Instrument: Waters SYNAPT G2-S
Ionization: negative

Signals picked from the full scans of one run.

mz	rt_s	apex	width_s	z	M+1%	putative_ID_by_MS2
187.097	253	1.0e4	12	-	-
209.079	253	5.9e3	12	-	-
447.179	253	3.7e3	20	-	-
125.097	253	1.9e3	17	-	-
235.095	253	1.5e3	20	-	-
411.124	257	5.0e5	15	1	17
433.105	257	1.1e5	15	1	18
845.232	257	1.9e4	20	-	-
486.162	257	1.2e4	20	-	-
501.091	257	1.0e4	15	1	24
507.140	257	8.8e3	28	-	-
464.034	257	4.7e3	15	1	30
257.077	257	3.0e3	20	-	-
449.079	257	2.7e3	15	1	28
495.074	257	2.3e3	15	-	-
569.076	257	2.2e3	12	-	-
511.047	257	1.9e3	15	-	-
271.093	257	1.9e3	20	-	-
427.191	257	1.8e3	15	-	-
497.231	261	2.9e3	20	-	-
396.107	261	2.8e3	12	-	-
481.237	261	2.8e3	20	-	-
386.114	261	2.2e3	40	-	-
395.128	261	1.5e3	12	-	-
329.103	264	2.5e4	12	-	-
153.092	264	5.7e3	15	-	-
219.063	264	4.8e3	15	-	-
373.145	264	3.4e3	16	-	-
287.049	264	1.8e3	20	-	-
269.149	269	4.4e5	13	1	12	C13H21N2O4-
495.216	269	4.2e4	13	-	-
337.135	269	2.8e4	17	-	-
145.062	269	7.4e3	17	-	-
243.122	269	2.9e3	17	-	-
389.140	269	2.4e3	17	-	-
429.206	269	1.5e3	43	-	-
345.152	273	2.2e6	17	1	14
413.137	273	7.6e4	21	1	17
444.066	273	4.3e3	20	-	-
361.146	273	4.1e3	13	1	20
411.197	273	2.5e3	25	-	-
490.069	273	2.3e3	36	1	28
367.133	273	1.5e3	36	-	-
411.124	277	3.2e5	17	1	17
397.145	277	1.1e5	17	1	18
433.105	277	1.0e5	17	1	17
175.024	277	1.0e5	17	1	5
845.231	277	3.0e4	17	1	38
113.024	277	2.3e4	17	-	-
465.131	277	2.1e4	17	1	23
193.034	277	1.7e4	17	-	-
501.091	277	9.0e3	17	-	-
405.171	277	8.9e3	21	1	17
257.078	277	7.0e3	17	1	18
235.096	277	6.8e3	17	-	-
221.117	277	4.4e3	25	-	-
511.045	277	4.1e3	21	1	35
445.201	277	3.8e3	36	-	-
191.107	277	3.8e3	21	-	-
227.127	277	3.5e3	17	-	-
449.078	277	3.2e3	17	-	-
267.120	277	3.2e3	23	-	-
533.116	277	2.9e3	25	-	-
385.164	277	2.8e3	21	-	-
495.074	277	2.3e3	17	-	-
385.181	277	2.1e3	20	-	-
560.019	277	1.9e3	25	-	-
103.004	277	1.6e3	21	-	-
385.109	281	1.2e4	20	-	-
273.042	281	1.2e4	12	-	-
383.148	281	9.6e3	25	1	24
201.022	281	3.6e3	17	-	-
209.081	281	2.3e3	28	-	-
283.116	281	1.7e3	23	-	-
319.187	286	2.4e4	12	-	-
217.016	286	4.9e3	20	-	-
269.137	286	4.2e3	23	-	-
363.161	286	1.7e3	20	-	-
345.151	289	5.4e5	12	1	14
481.122	289	8.3e3	28	-	-
549.106	289	4.9e3	20	-	-
415.142	289	1.9e3	32	-	-
383.165	289	1.7e3	20	-	-
389.085	293	9.4e4	12	1	15
411.066	293	1.6e4	12	-	-
429.188	293	1.2e4	12	-	-
433.048	293	2.0e3	16	-	-
221.078	297	3.2e3	28	-	-
381.133	301	6.5e3	13	-	-
513.225	301	2.4e3	20	-	-
477.205	301	2.3e3	35	-	-
130.966	301	1.6e3	96	-	-
425.175	305	8.0e3	13	-	-
433.201	305	2.1e3	28	-	-
183.102	305	1.8e3	23	-	-
477.096	309	3.6e4	20	1	24
343.081	309	2.7e4	13	-	-
243.122	309	2.6e4	16	1	14
265.103	309	1.4e4	16	1	14
199.133	309	1.0e4	16	-	-
499.078	309	1.0e4	15	1	28
360.235	309	4.6e3	12	-	-
455.148	309	3.4e3	16	-	-
567.062	309	2.1e3	20	-	-
333.089	309	1.9e3	16	-	-
443.169	314	4.6e3	12	-	-
397.145	317	1.5e4	12	1	18
239.901	317	2.0e3	79	-	-
174.955	321	4.5e3	93	-	-
219.063	321	1.6e3	44	-	-
273.168	325	2.9e3	16	1	19
145.930	325	2.8e3	121	1	8
405.171	325	2.1e3	25	-	-
248.958	325	2.0e3	28	-	-
235.924	325	1.6e3	79	1	14
242.941	325	1.5e3	40	-	-
199.097	329	3.9e4	16	1	12
221.078	329	2.2e4	20	1	13
155.107	329	4.7e3	32	-	-
289.064	329	3.3e3	20	-	-
181.086	329	2.2e3	28	-	-
137.097	329	1.8e3	20	-	-
283.047	329	1.6e3	28	-	-
445.184	333	5.4e3	13	-	-
473.137	333	1.9e3	13	-	-
439.155	337	1.4e5	21	-	-
543.272	337	4.3e4	21	-	-
461.136	337	3.7e4	13	-	-
339.105	337	1.1e4	23	1	16
407.090	337	2.8e3	15	-	-
239.000	342	8.1e3	15	-	-	C10H7O5S-
377.177	342	3.0e3	15	-	-
401.140	342	2.1e3	25	1	29
387.188	342	1.7e3	16	-	-
385.145	345	4.1e3	25	1	25
429.170	345	1.7e3	16	-	-
453.131	345	1.6e3	20	-	-
347.167	349	1.2e4	12	-	-
415.152	349	2.1e3	15	-	-
243.122	353	1.1e4	25	-	-
265.104	353	4.8e3	20	-	-
287.147	353	3.0e3	20	-	-
145.062	353	3.0e3	28	-	-
409.143	353	1.8e3	21	-	-
397.145	357	2.9e5	17	1	18
465.130	357	7.1e4	17	1	22
193.035	357	5.6e4	17	-	-
175.024	357	2.5e4	17	1	7
221.117	357	1.4e4	20	-	-
199.096	357	1.1e4	25	-	-
411.197	357	6.5e3	20	-	-
443.168	357	5.9e3	24	-	-
477.227	357	4.0e3	17	-	-
259.152	357	1.7e3	20	-	-
541.256	362	5.6e5	17	1	25
609.242	362	4.2e4	17	-	-
445.201	362	3.0e4	25	1	22
413.194	362	1.0e4	24	-	-
495.215	362	9.6e3	20	-	-
381.133	362	6.7e3	13	-	-
281.101	362	5.6e3	21	-	-
427.154	362	3.0e3	24	-	-
317.121	362	2.8e3	32	1	20
425.138	362	2.4e3	21	-	-
443.185	362	2.3e3	21	-	-
363.199	362	1.9e3	21	-	-
274.109	362	1.5e3	28	-	-
453.170	365	3.0e4	20	-	-
213.021	365	2.1e4	21	-	-
439.155	365	1.7e4	13	-	-
345.151	365	1.1e4	28	-	-
429.188	365	4.6e3	54	1	25
271.153	365	4.2e3	20	-	-
431.222	365	2.8e3	32	-	-
336.145	365	2.3e3	17	-	-
475.209	365	1.7e3	25	-	-
185.117	365	1.5e3	20	-	-
383.148	370	3.2e4	15	1	21
537.224	370	2.7e4	24	1	26
528.279	370	1.9e4	15	-	-
507.199	370	1.9e4	24	-	-
201.112	370	1.7e4	15	-	-
319.136	370	1.2e4	17	-	-
223.094	370	6.3e3	15	-	-
431.185	370	5.1e3	37	1	18
377.176	370	4.7e3	24	-	-
387.179	370	3.9e3	17	-	-
387.197	370	2.2e3	12	-	-
411.159	370	2.1e3	42	-	-
193.086	370	2.0e3	17	-	-
403.155	370	1.8e3	20	-	-
455.145	370	1.5e3	15	-	-
289.102	374	4.5e4	20	-	-
462.171	374	2.2e4	24	-	-
246.072	374	1.4e4	29	2	27
607.225	374	1.2e4	20	-	-
577.215	374	6.0e3	17	-	-
358.127	374	5.9e3	33	-	-
447.216	374	3.5e3	29	1	27
253.142	374	2.9e3	32	-	-
360.144	374	2.8e3	37	-	-
361.145	374	2.0e3	25	-	-
293.147	374	1.6e3	20	-	-
213.112	377	2.5e5	12	-	-	C11H17O4-
433.201	377	6.4e4	12	-	-
425.174	377	1.4e4	16	1	20
455.182	377	1.3e4	29	1	27
395.128	377	6.5e3	16	-	-
267.121	377	3.2e3	25	-	-
247.072	377	2.2e3	25	-	-
525.223	377	2.1e3	16	-	-
229.143	377	1.9e3	25	-	-
515.276	377	1.5e3	29	-	-
263.125	377	1.5e3	45	-	-
539.240	382	6.9e5	20	1	25
235.095	382	2.3e5	16	1	12
525.261	382	7.4e4	12	1	26
387.161	382	2.7e4	17	1	19
385.163	382	1.8e4	20	1	23
523.245	382	7.3e3	17	1	31
169.122	382	4.2e3	13	-	-
273.168	382	3.7e3	25	-	-
281.137	382	3.5e3	20	-	-
213.148	382	2.9e3	25	-	-
521.229	382	2.2e3	20	-	-
495.179	382	2.1e3	20	-	-
484.254	382	1.7e3	22	-	-
405.171	382	1.6e3	17	-	-
299.183	382	1.6e3	45	-	-
347.167	382	1.5e3	12	-	-
481.236	386	2.1e5	22	1	24
352.081	386	3.9e4	17	-	-
341.120	386	2.9e4	17	1	16
257.137	386	1.6e4	13	-	-
464.294	386	1.6e4	24	1	26
165.091	386	1.5e4	17	-	-
549.221	386	1.4e4	22	-	-
453.168	386	1.1e4	13	-	-
409.105	386	9.6e3	24	-	-
469.164	386	4.7e3	20	-	-
279.119	386	3.6e3	17	-	-
233.077	386	3.3e3	29	-	-
526.234	386	2.2e3	17	-	-
445.182	386	2.0e3	29	-	-
532.280	386	1.9e3	20	-	-
583.301	386	1.9e3	22	-	-
377.212	386	1.5e3	20	-	-
407.274	390	7.1e4	17	1	22
477.205	390	1.0e4	12	-	-
391.191	390	2.7e3	49	-	-
511.282	390	2.6e3	22	-	-
162.022	390	2.3e3	41	-	-
417.170	390	2.2e3	29	-	-
523.207	390	1.4e3	17	-	-
479.220	394	2.0e5	17	1	24
343.135	394	4.4e4	17	1	17
329.157	394	3.8e4	25	1	16
411.121	394	1.4e4	17	-	-
547.206	394	1.4e4	20	-	-
389.176	394	1.0e4	20	1	23
167.107	394	8.3e3	17	-	-
629.341	394	7.3e3	17	-	-
295.163	394	4.9e3	37	-	-
247.093	394	4.3e3	17	-	-
331.135	394	4.3e3	17	-	-
220.096	394	3.4e3	13	-	-
529.255	394	3.3e3	22	1	30
457.200	394	2.6e3	33	-	-
415.191	399	2.1e4	15	1	20
467.186	399	2.0e4	37	-	-
215.128	399	1.4e4	15	-	-
511.247	399	1.2e4	15	1	30
225.112	399	1.1e4	29	-	-
181.123	399	7.6e3	15	-	-
437.173	399	4.5e3	15	1	18
509.230	399	4.1e3	15	-	-
507.214	399	3.6e3	15	-	-
643.357	399	1.6e3	33	-	-
305.158	402	1.2e5	12	-	-
543.199	402	5.4e4	17	1	28
441.170	402	1.8e4	17	-	-
373.143	402	1.2e4	12	-	-
271.153	402	1.1e4	12	-	-
593.247	402	4.9e3	24	-	-
319.137	402	4.7e3	29	-	-
300.125	402	4.6e3	12	-	-
611.184	402	4.3e3	17	-	-
259.153	402	3.4e3	25	-	-
289.103	402	2.7e3	20	-	-
379.209	402	2.3e3	12	-	-
211.133	402	1.6e3	17	-	-
435.217	406	9.3e3	24	-	-
583.302	406	8.9e3	17	-	-
427.191	406	8.3e3	20	1	25
526.240	406	7.1e3	12	1	55
413.212	406	5.5e3	15	-	-
481.199	406	3.1e3	29	-	-
497.232	406	3.1e3	29	-	-
459.216	406	2.8e3	32	-	-
413.176	406	2.5e3	37	1	26
169.123	406	2.1e3	20	-	-
405.207	406	1.5e3	29	-	-
407.275	411	5.4e4	17	-	-
227.127	411	1.5e4	17	-	-
429.206	411	1.0e4	17	1	23
565.292	411	4.8e3	20	-	-
249.110	411	4.2e3	15	-	-
453.279	411	3.3e3	37	-	-
311.165	411	2.3e3	40	1	19
507.254	411	2.1e3	29	-	-
611.333	411	1.9e3	29	1	38
331.173	414	1.2e5	17	-	-
495.216	414	1.5e4	24	-	-
469.219	414	1.4e4	12	-	-
467.257	414	4.8e3	17	-	-
263.127	414	3.1e3	13	-	-
232.057	414	2.5e3	40	2	31
493.237	414	2.2e3	21	-	-
239.128	414	2.2e3	17	-	-
625.346	414	1.7e3	21	-	-
511.283	419	1.5e5	17	1	25
193.034	419	3.1e4	13	-	-
367.153	419	2.4e4	25	-	-
463.226	419	1.6e4	20	1	28
417.206	419	1.3e4	17	1	24
345.151	419	8.5e3	17	-	-
429.170	419	3.4e3	12	-	-
441.206	419	3.3e3	29	-	-
280.620	419	3.2e3	25	2	32
439.190	419	3.1e3	28	-	-
443.222	419	2.4e3	29	-	-
531.212	419	1.7e3	20	-	-
103.004	419	1.5e3	25	-	-
528.255	422	7.0e4	21	1	26
550.236	422	1.2e4	21	1	28
461.232	422	5.3e3	17	1	27
627.363	422	4.9e3	17	1	41
509.231	422	3.4e3	17	-	-
229.143	422	2.7e3	17	-	-
413.137	422	2.5e3	17	-	-
483.213	422	1.5e3	17	-	-
465.242	427	4.1e5	15	1	22
533.227	427	3.8e4	25	1	26
413.212	427	3.5e4	15	1	21
389.176	427	7.9e3	17	-	-
369.151	427	5.7e3	12	-	-
481.198	427	3.9e3	15	1	29
273.109	427	3.9e3	32	-	-
253.142	427	2.8e3	24	-	-
241.143	427	2.2e3	20	-	-
455.221	427	1.8e3	36	1	33
287.609	427	1.5e3	15	2	35
509.267	431	4.0e4	20	1	27
238.075	431	1.0e4	28	2	21
371.166	431	9.2e3	12	-	-
413.176	431	5.3e3	20	-	-
245.065	431	3.8e3	28	2	26
607.337	431	2.8e3	28	1	38
379.189	431	1.5e3	20	-	-
195.138	431	1.5e3	28	-	-
381.151	434	2.3e6	12	1	17
763.303	434	8.4e5	15	-	-
785.285	434	5.4e5	15	1	37
175.024	434	3.0e5	15	1	5
193.034	434	1.9e5	15	-	-
113.024	434	1.9e5	15	1	4
369.170	434	1.5e5	15	-	-
481.073	434	7.9e4	15	-	-
449.136	434	6.4e4	15	1	20
205.122	434	6.4e4	15	-	-
471.235	434	2.8e4	24	1	26
161.133	434	1.4e4	15	-	-
131.035	434	1.4e4	20	-	-
448.301	434	9.9e3	24	-	-
133.014	434	8.9e3	24	-	-
157.014	434	7.2e3	15	-	-
103.004	434	6.8e3	15	-	-
517.122	434	2.6e3	28	-	-
403.131	434	2.4e3	15	-	-
304.156	434	1.8e3	15	-	-
134.894	434	1.5e3	15	-	-
183.138	439	6.0e3	24	-	-
419.222	439	3.8e3	17	-	-
511.246	439	2.8e3	20	-	-
521.064	439	2.2e3	20	1	39
567.307	443	1.2e4	17	-	-
224.060	443	7.4e3	35	2	26
489.262	443	2.8e3	17	-	-
359.167	443	2.1e3	13	-	-
433.273	443	2.1e3	20	-	-
447.253	443	1.9e3	28	-	-
255.157	443	1.6e3	17	-	-
395.202	447	1.9e4	13	1	23
421.220	447	6.4e3	28	1	21
243.158	447	4.6e3	12	-	-
445.236	447	1.9e3	41	-	-
351.180	451	6.6e3	20	1	21
512.260	455	9.2e3	16	1	35
447.128	459	3.9e3	33	-	-
397.219	459	3.9e3	33	1	22
